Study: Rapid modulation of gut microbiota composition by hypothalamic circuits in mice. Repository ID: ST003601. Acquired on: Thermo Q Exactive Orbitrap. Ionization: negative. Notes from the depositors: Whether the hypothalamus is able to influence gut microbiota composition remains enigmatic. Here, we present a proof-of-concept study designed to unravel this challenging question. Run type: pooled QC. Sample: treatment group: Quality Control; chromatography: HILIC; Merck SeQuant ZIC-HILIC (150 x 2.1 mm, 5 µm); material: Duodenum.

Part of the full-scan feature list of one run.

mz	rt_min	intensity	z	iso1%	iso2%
168.9821	13.91	3.8e4	-	-	-
125.0005	13.91	3.5e4	-	-	-
226.9967	13.91	3.5e4	-	-	-
229.1561	13.91	3.4e4	-	-	-
166.0154	13.91	3.3e4	-	-	-
316.9482	13.91	3.3e4	-	-	-
129.0319	13.91	3.2e4	-	-	-
136.0527	13.91	2.2e4	-	-	-
232.0942	13.96	5.8e5	-	-	-
68.9958	13.96	4.5e5	-	-	-
175.0257	13.96	2.1e5	-	-	-
376.1473	13.96	1.7e5	-	-	-
292.1148	13.96	1.4e5	-	-	-
217.9922	13.96	1.3e5	-	-	-
254.0153	13.96	8.2e4	-	-	-
203.9372	13.96	6.7e4	-	-	-
233.9358	13.96	4.8e4	-	-	-
259.0220	13.96	4.5e4	-	-	-
118.9053	13.96	4.5e4	-	-	-
242.0521	13.96	2.9e4	-	-	-
172.9424	13.96	2.4e4	-	-	-
91.0274	14.02	3.8e5	-	-	-
208.9351	14.02	2.2e5	-	-	-
164.9580	14.02	2.0e5	-	-	-
116.9299	14.02	1.5e5	-	-	-
66.0097	14.02	1.2e5	-	-	-
248.9603	14.02	1.2e5	-	-	-
301.1306	14.02	1.1e5	-	-	-
135.9722	14.02	6.9e4	-	-	-
107.9951	14.02	6.6e4	-	-	-
125.0368	14.02	4.9e4	-	-	-
138.8613	14.02	4.0e4	-	-	-
138.0320	14.02	3.5e4	-	-	-
178.9740	14.02	3.4e4	-	-	-
183.0558	14.02	2.5e4	-	-	-
129.9770	14.07	4.4e5	-	-	-
180.9739	14.07	2.0e5	-	-	-
245.0890	14.07	9.6e4	-	-	-
258.9156	14.07	8.5e4	-	-	-
174.0029	14.07	8.1e4	-	-	-
237.9504	14.07	6.7e4	-	-	-
121.9452	14.07	6.0e4	-	-	-
224.0417	14.07	5.3e4	-	-	-
313.9309	14.07	4.9e4	-	-	-
137.1057	14.07	4.4e4	-	-	-
326.9035	14.07	4.3e4	-	-	-
265.9507	14.07	2.9e4	-	-	-
71.0139	14.12	1.9e5	-	-	-
157.9773	14.12	1.4e5	-	-	-
140.0131	14.12	7.8e4	-	-	-
357.2507	14.12	6.8e4	-	-	-
349.1367	14.12	6.2e4	-	-	-
165.0759	14.12	4.4e4	-	-	-
154.9294	14.12	3.4e4	-	-	-
62.9853	14.12	3.4e4	-	-	-
170.9454	14.12	3.0e4	-	-	-
191.8561	14.12	2.9e4	-	-	-
194.0830	14.12	2.7e4	-	-	-
172.0272	14.12	2.3e4	-	-	-
235.9538	14.18	6.9e5	-	-	-
207.0516	14.18	6.7e5	-	-	-
218.0788	14.18	3.4e5	-	-	-
172.9587	14.18	1.5e5	-	-	-
182.9829	14.18	1.3e5	-	-	-
232.9446	14.18	8.3e4	-	-	-
229.0061	14.18	8.3e4	-	-	-
236.9535	14.18	8.1e4	-	-	-
210.9321	14.18	7.9e4	-	-	-
248.0777	14.18	6.4e4	-	-	-
458.2983	14.18	4.7e4	-	-	-
116.9085	14.18	4.5e4	-	-	-
194.9249	14.18	4.3e4	-	-	-
209.9347	14.18	3.5e4	-	-	-
160.0626	14.18	3.4e4	-	-	-
299.9190	14.18	3.3e4	-	-	-
187.0986	14.18	3.3e4	-	-	-
153.0316	14.18	3.2e4	-	-	-
188.9336	14.18	2.9e4	-	-	-
325.2388	14.18	2.6e4	-	-	-
157.0129	14.23	1.3e5	-	-	-
189.9324	14.23	1.3e5	-	-	-
102.9577	14.23	1.3e5	-	-	-
159.9730	14.23	1.3e5	-	-	-
214.8805	14.23	1.1e5	-	-	-
565.0486	14.23	1.1e5	-	-	-
149.0479	14.23	7.3e4	-	-	-
181.9481	14.23	7.2e4	-	-	-
183.0052	14.23	4.7e4	-	-	-
221.9033	14.23	4.6e4	-	-	-
208.9741	14.23	4.5e4	-	-	-
140.0365	14.23	4.5e4	-	-	-
238.9319	14.23	3.4e4	-	-	-
185.0130	14.23	3.4e4	-	-	-
147.9641	14.23	3.0e4	-	-	-
232.9262	14.23	2.8e4	-	-	-
158.0581	14.29	3.0e5	-	-	-
112.9386	14.29	2.3e5	-	-	-
119.9482	14.29	1.7e5	-	-	-
146.0293	14.29	7.2e4	-	-	-
162.9410	14.29	4.4e4	-	-	-
163.0412	14.29	4.2e4	-	-	-
216.8774	14.29	3.7e4	-	-	-
141.9869	14.29	3.1e4	-	-	-
82.9466	14.34	5.6e4	-	-	-
139.0049	14.34	4.0e4	-	-	-
145.9428	14.34	2.9e4	-	-	-
160.8430	14.39	2.7e5	-	-	-
228.9991	14.39	1.7e5	-	-	-
116.0366	14.39	8.5e4	-	-	-
207.9193	14.39	5.0e4	-	-	-
286.9507	14.39	4.2e4	-	-	-
158.9921	14.39	3.3e4	-	-	-
159.8796	14.39	3.1e4	-	-	-
145.0881	14.39	2.8e4	-	-	-
91.0283	14.45	2.8e5	-	-	-
162.8402	14.45	2.3e5	-	-	-
115.0162	14.45	3.5e4	-	-	-
141.0206	14.45	2.5e4	-	-	-
285.1024	14.50	1.5e5	-	-	-
91.0272	14.61	3.9e5	-	-	-
218.0360	14.61	1.4e5	-	-	-
428.1205	14.61	5.5e4	-	-	-
137.0419	14.61	4.3e4	-	-	-
411.1302	14.66	4.9e5	-	-	-
273.0200	14.66	2.5e5	-	-	-
594.1962	14.66	1.1e5	-	-	-
122.9865	14.66	1.0e5	-	-	-
274.0695	14.66	9.4e4	-	-	-
154.9998	14.66	5.6e4	-	-	-
507.1179	14.66	5.6e4	-	-	-
78.9583	14.66	5.2e4	-	-	-
317.0100	14.71	1.7e5	-	-	-
479.1172	14.71	1.1e5	-	-	-
306.0416	14.71	4.7e4	-	-	-
255.0096	14.71	4.3e4	-	-	-
312.9289	14.71	4.2e4	-	-	-
245.0543	14.76	2.7e5	-	-	-
103.0048	14.76	6.5e4	-	-	-
312.0254	14.76	3.4e4	-	-	-
247.9887	14.76	2.2e4	-	-	-
90.9807	14.82	4.1e5	-	-	-
267.1459	14.82	2.8e5	-	-	-
296.0515	14.82	2.5e5	-	-	-
280.0353	14.82	8.0e4	-	-	-
253.1305	14.87	2.0e5	-	-	-
182.9805	14.87	9.0e4	-	-	-
220.0328	14.87	5.4e4	-	-	-
313.0419	14.87	4.8e4	-	-	-
373.9943	14.87	3.4e4	-	-	-
156.0063	14.87	3.3e4	-	-	-
354.1785	14.92	1.6e5	-	-	-
320.1728	14.92	9.4e4	-	-	-
329.2195	14.92	8.9e4	-	-	-
364.0392	14.92	7.7e4	-	-	-
400.2792	14.92	4.8e4	-	-	-
248.0776	14.92	4.3e4	-	-	-
155.0473	14.98	1.1e5	-	-	-
246.9877	14.98	7.0e4	-	-	-
267.9524	14.98	5.7e4	-	-	-
119.0554	14.98	3.9e4	-	-	-
160.0448	14.98	3.8e4	-	-	-
183.0557	14.98	3.2e4	-	-	-
313.2388	14.98	2.9e4	-	-	-
134.8663	15.03	3.4e5	-	-	-
280.0260	15.03	3.4e5	-	-	-
187.9425	15.03	1.7e5	-	-	-
377.9935	15.03	1.3e5	-	-	-
232.9318	15.03	1.3e5	-	-	-
191.0204	15.03	1.0e5	-	-	-
186.9302	15.03	9.8e4	-	-	-
229.9375	15.03	8.5e4	-	-	-
228.9824	15.03	8.3e4	-	-	-
142.0520	15.03	7.8e4	-	-	-
88.9886	15.03	7.8e4	-	-	-
348.0137	15.03	7.4e4	-	-	-
289.0675	15.03	5.5e4	-	-	-
233.9304	15.03	5.5e4	-	-	-
216.9098	15.08	4.9e5	-	-	-
68.9957	15.08	4.0e5	-	-	-
164.9485	15.08	4.0e5	-	-	-
98.9568	15.08	2.9e5	-	-	-
159.9664	15.08	1.1e5	-	-	-
154.9199	15.08	7.2e4	-	-	-
118.9053	15.08	5.2e4	-	-	-
153.0316	15.08	4.2e4	-	-	-
157.0377	15.08	3.4e4	-	-	-
141.0206	15.08	2.4e4	-	-	-
181.9386	15.14	2.2e5	-	-	-
182.9974	15.14	1.2e5	-	-	-
124.9852	15.14	8.6e4	-	-	-
158.0469	15.14	4.2e4	-	-	-
138.8614	15.14	3.7e4	-	-	-
248.9220	15.19	2.6e5	-	-	-
90.9825	15.19	1.9e5	-	-	-
292.1663	15.19	1.7e5	-	-	-
136.8643	15.19	1.6e5	-	-	-
264.8721	15.19	4.5e4	-	-	-
238.0208	15.19	3.7e4	-	-	-
84.0097	15.19	3.7e4	-	-	-
143.0724	15.19	3.5e4	-	-	-
